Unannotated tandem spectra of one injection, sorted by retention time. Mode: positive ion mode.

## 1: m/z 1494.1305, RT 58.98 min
606.590[100]
747.710[69]
746.612[51]
605.618[46]
607.612[44]
748.715[33]

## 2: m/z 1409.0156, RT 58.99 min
1391.827[100]
747.777[91]
773.627[47]
810.833[46]
606.801[45]
627.788[44]
1300.289[35]
768.649[33]
1036.001[28]
757.745[28]
1365.242[26]
605.482[23]
815.983[22]
788.838[21]
1324.912[18]
1190.275[18]
1168.901[17]
655.681[17]

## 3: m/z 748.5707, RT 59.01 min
184.073[100]
185.077[22]
186.078[10]
607.559[6]

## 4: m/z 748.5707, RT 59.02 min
607.632[100]
606.689[13]
184.000[13]
605.653[8]

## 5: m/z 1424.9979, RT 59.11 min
1408.151[100]
850.566[42]
724.648[39]
811.791[26]
1286.053[24]
694.837[22]
875.675[20]
1015.110[19]
1409.937[18]
980.971[18]
649.641[17]
810.677[17]
750.687[16]
451.214[15]
788.912[14]
679.878[12]
1409.208[12]
764.408[11]

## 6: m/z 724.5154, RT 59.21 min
364.334[100]
681.612[67]
361.333[27]
600.672[26]
706.676[19]
599.604[12]
386.341[7]
577.678[5]
583.718[5]
578.721[5]

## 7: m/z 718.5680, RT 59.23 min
379.310[100]
378.313[67]
184.050[65]
380.311[53]
577.628[51]
700.664[33]
340.337[27]
339.320[18]
365.292[17]
393.354[17]
364.318[14]
341.314[12]
392.357[10]
699.688[9]
366.314[9]
394.356[8]
354.359[5]

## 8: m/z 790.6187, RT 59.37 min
184.008[100]
184.975[20]

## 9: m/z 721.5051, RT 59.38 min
184.016[100]
580.697[17]
185.038[14]

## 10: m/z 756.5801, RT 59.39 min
364.293[100]
365.296[63]
363.290[53]
393.296[18]
392.294[12]
394.299[10]
697.518[9]
184.074[6]
95.085[5]
295.319[5]
146.982[5]
391.321[4]
615.573[4]

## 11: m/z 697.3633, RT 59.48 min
323.357[100]
680.318[64]
340.084[29]
305.356[20]

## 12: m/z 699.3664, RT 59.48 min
682.432[100]
323.360[87]
325.371[47]
324.399[38]
681.761[34]
342.051[21]
340.112[16]
341.117[15]
680.659[9]
305.359[8]

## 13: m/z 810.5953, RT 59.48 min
146.982[100]
627.533[81]
605.552[49]
184.074[45]
751.525[26]
628.536[14]
810.601[10]
606.554[9]
467.254[6]
752.530[5]

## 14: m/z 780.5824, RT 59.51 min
639.699[100]
393.362[72]
392.387[56]
394.355[28]
721.609[27]
418.376[26]
388.355[25]
762.706[25]
390.343[18]
387.357[15]
389.370[14]
421.389[13]
761.723[10]
420.397[8]
391.437[7]
363.334[7]
422.374[6]

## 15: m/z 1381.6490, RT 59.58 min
814.845[100]
1364.114[53]
815.758[41]
770.182[27]
1262.206[19]
835.948[18]
866.880[17]
948.348[16]
597.863[13]
1318.400[13]
1334.479[12]
1321.141[12]
572.529[12]
1350.227[12]
1319.281[11]
1055.814[11]
773.924[10]
810.933[10]

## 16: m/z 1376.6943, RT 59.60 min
1358.189[100]
1359.187[89]
810.888[71]
1317.075[53]
811.732[52]
1217.776[46]
782.801[42]
1315.037[37]
395.414[36]
850.757[35]
1162.194[32]
1197.971[31]
1012.820[29]
780.674[29]
1011.662[28]
1333.202[28]
550.259[25]
1341.200[24]

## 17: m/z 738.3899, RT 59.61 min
695.549[100]
295.279[10]
378.252[9]
294.269[8]
400.264[5]
597.671[5]

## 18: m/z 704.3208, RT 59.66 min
563.674[100]
365.281[98]
183.997[84]
364.225[81]
686.572[60]
366.307[51]
685.633[34]
340.344[31]
392.303[26]
378.370[24]
341.325[21]
339.306[17]
185.083[10]
687.254[6]
394.324[5]
367.706[5]
643.708[4]
644.951[4]

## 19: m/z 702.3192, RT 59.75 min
364.283[100]
339.301[26]
684.608[12]

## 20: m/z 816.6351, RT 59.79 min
184.015[100]
185.016[28]
757.605[19]
631.689[18]
185.989[10]
693.552[9]
773.643[8]

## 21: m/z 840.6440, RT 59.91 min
184.003[100]
655.587[42]
781.645[12]
782.670[6]
753.623[5]
207.893[5]
633.644[5]

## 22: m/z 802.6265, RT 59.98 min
759.667[100]
184.029[65]
661.707[17]
758.728[16]
603.630[11]
679.700[9]
640.729[4]

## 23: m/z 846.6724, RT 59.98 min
184.073[100]
787.557[40]
661.614[30]
663.566[26]
146.982[24]
705.572[18]
641.586[12]
164.009[7]
683.594[5]
120.966[5]
97.101[4]

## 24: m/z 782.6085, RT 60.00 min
146.982[100]
184.074[54]
723.533[44]
599.496[40]
577.505[24]
577.579[16]
390.310[11]
418.341[9]
391.314[9]
419.344[7]
389.306[7]
95.086[5]
599.578[5]
392.324[4]
417.337[4]

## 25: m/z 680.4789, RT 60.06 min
662.566[100]
663.663[39]
624.533[32]
622.593[20]
535.571[12]
534.461[10]
620.020[10]
650.941[9]
644.597[9]
621.033[8]
424.462[7]
621.682[7]
645.540[6]
671.099[6]
617.580[6]
557.529[6]
630.751[6]
279.251[6]

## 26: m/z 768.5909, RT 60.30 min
184.073[100]
709.515[67]
146.982[41]
563.540[30]
627.531[26]
363.290[22]
379.321[22]
605.551[16]
164.009[15]
585.524[15]
341.305[11]
391.321[9]
768.592[9]
405.337[8]
120.966[7]
337.274[7]
670.475[7]
95.085[6]

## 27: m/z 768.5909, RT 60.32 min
709.590[100]
627.648[67]
406.349[16]
390.345[13]
725.580[11]
750.665[7]
184.002[6]
364.300[5]
378.328[5]
363.339[5]
432.358[4]
379.387[4]

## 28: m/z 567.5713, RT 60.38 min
310.354[100]
328.321[37]
311.247[31]
548.600[29]
283.293[27]
327.377[27]
549.575[7]
329.287[5]

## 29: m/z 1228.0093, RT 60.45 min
760.681[100]
1209.972[41]
815.351[12]
565.494[11]
849.833[9]
759.247[7]
1136.130[7]
984.095[7]
1182.044[7]
925.636[6]
1039.868[6]
796.632[6]
889.776[6]
1167.890[6]
299.286[6]
1192.284[5]
635.345[5]
1123.922[5]

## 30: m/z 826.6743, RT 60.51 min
184.073[100]
783.529[21]
685.554[20]
185.077[17]
164.008[11]
120.966[10]
222.014[8]
487.221[8]
186.078[6]
335.331[5]

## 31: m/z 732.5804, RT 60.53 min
393.353[100]
392.383[67]
394.335[60]
365.328[58]
714.660[45]
364.354[45]
366.321[30]
340.347[25]
368.386[19]
339.345[14]
341.337[14]
369.382[14]
367.363[11]
184.031[8]
713.677[6]
591.631[6]

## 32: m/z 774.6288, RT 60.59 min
184.074[100]
185.077[15]
186.078[5]

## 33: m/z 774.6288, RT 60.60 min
184.005[100]
774.632[36]
184.953[17]
505.401[5]

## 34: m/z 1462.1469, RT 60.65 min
731.623[100]
730.839[98]
732.727[60]
392.335[33]
590.709[25]
983.018[22]
340.400[21]
981.846[21]
591.783[17]
393.338[12]
1403.322[12]
364.265[10]
339.403[10]
1373.885[7]
705.764[6]
979.574[6]
1402.114[6]
980.983[6]

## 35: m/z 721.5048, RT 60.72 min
184.046[100]
185.030[10]
703.787[6]

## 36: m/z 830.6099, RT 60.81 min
184.073[100]
385.274[60]
446.340[15]
185.077[14]
348.363[4]

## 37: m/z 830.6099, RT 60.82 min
446.397[100]
385.294[22]
812.695[12]
183.985[5]

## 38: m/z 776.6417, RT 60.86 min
184.002[100]
652.711[33]
184.992[19]
185.989[4]

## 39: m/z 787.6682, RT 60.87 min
183.962[100]
769.713[14]
646.618[13]

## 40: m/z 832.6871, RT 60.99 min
691.639[100]
633.636[16]
447.388[15]
773.603[15]
183.995[12]
418.390[12]
789.510[11]
446.492[10]
647.656[9]
448.359[9]
814.714[8]
444.456[6]
415.437[4]
803.804[4]
803.162[4]

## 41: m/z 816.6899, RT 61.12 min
184.074[100]
185.077[28]
186.078[18]
125.000[10]

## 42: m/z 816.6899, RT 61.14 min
183.991[100]
184.982[33]
798.695[32]
185.977[21]
631.636[20]
773.596[12]
757.551[12]

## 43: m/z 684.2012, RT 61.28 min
341.018[100]
359.029[67]
355.070[64]
221.085[44]
429.089[41]
149.045[25]
225.043[25]
281.052[17]
285.010[16]
400.985[15]
239.096[13]
299.062[11]
266.999[10]
147.066[9]
207.033[9]
475.004[7]
223.064[7]
418.995[4]

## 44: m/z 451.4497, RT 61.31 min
397.432[100]
377.435[14]
359.423[5]

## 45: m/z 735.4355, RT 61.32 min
379.389[100]
183.964[53]
361.385[36]
718.483[30]
322.014[28]
611.682[26]
594.672[23]
593.697[17]
717.708[15]
589.643[15]
637.710[12]
592.697[8]
615.735[7]
184.952[6]

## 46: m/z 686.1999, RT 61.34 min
431.088[100]
343.017[96]
341.019[89]
357.069[82]
355.071[75]
221.085[66]
361.027[66]
359.030[61]
342.019[55]
356.072[49]
429.090[48]
430.091[42]
149.045[38]
360.030[36]
225.044[34]
223.081[22]
281.052[21]
222.086[19]

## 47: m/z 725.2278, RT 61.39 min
364.270[100]
681.575[57]
365.299[47]
666.624[35]
707.684[32]
682.581[30]
361.377[30]
627.735[23]
706.724[23]
600.657[20]
362.318[15]
601.672[13]
386.330[9]
665.727[7]
667.375[6]
459.441[6]
599.758[5]
626.884[5]

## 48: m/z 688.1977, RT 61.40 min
343.016[100]
361.027[67]
357.068[65]
344.016[41]
221.085[40]
149.045[39]
345.014[36]
342.019[35]
223.081[33]
431.087[32]
341.018[31]
358.069[30]
433.086[29]
362.027[28]
360.030[26]
356.071[25]
225.044[25]
359.059[25]

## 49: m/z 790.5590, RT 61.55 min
605.628[100]
183.974[85]
184.971[12]

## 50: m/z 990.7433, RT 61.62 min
972.776[100]
648.782[65]
810.830[48]
828.756[35]
796.817[16]
867.732[11]
973.721[9]
426.081[8]
948.512[8]
930.773[8]
858.843[7]
642.816[7]
954.564[7]
627.212[7]
702.925[6]
906.611[6]
851.108[6]
705.429[6]

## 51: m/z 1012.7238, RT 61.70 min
1012.729[100]
850.675[16]
851.679[7]

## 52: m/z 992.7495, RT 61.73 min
975.001[100]
975.864[94]
932.765[53]
934.722[48]
933.796[42]
810.974[34]
774.654[26]
650.956[21]
668.924[20]
567.662[20]
916.802[18]
678.010[17]
631.713[17]
951.133[16]
649.618[16]
635.772[15]
905.241[15]
591.749[14]

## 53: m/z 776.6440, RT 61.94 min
183.973[100]
652.664[26]
184.962[23]
185.975[6]

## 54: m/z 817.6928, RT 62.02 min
184.074[100]
185.077[26]
186.078[13]

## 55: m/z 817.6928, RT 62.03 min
184.014[100]
633.722[39]
185.019[35]
434.444[18]
186.037[17]
800.771[11]
759.678[9]
385.429[4]

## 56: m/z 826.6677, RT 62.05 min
685.743[100]
184.007[97]
627.618[41]
725.608[12]
767.691[9]
184.988[7]
221.939[6]
684.938[5]

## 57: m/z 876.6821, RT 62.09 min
183.999[100]
735.713[31]
817.695[14]
794.659[14]
858.678[13]
691.735[10]
693.654[7]
775.699[6]
816.772[5]
818.779[5]

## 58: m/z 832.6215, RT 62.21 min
474.433[100]
446.400[44]
814.712[19]
359.315[15]
387.331[10]
472.420[9]
420.482[6]
633.815[4]
691.724[4]
789.685[4]

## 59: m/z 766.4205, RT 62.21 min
184.073[100]
164.009[30]
723.530[26]
146.982[24]
120.966[23]
707.500[15]
294.316[11]
668.475[11]
295.319[11]
323.350[9]
603.577[8]
625.561[8]
279.268[8]
322.347[7]
321.315[6]
95.085[5]
135.117[5]
561.523[5]

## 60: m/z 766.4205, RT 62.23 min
723.644[100]
707.606[65]
668.620[20]
625.641[20]
183.997[12]
406.426[6]
748.779[5]
428.379[5]

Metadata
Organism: Homo sapiens
Mass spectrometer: LTQ Orbitrap Velos
Run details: material: Calu-3 2B4 cells; treatment: MERS-CoV delta16 mutant infection; time: 12 hours; method: lipidomics, positive mode
Project: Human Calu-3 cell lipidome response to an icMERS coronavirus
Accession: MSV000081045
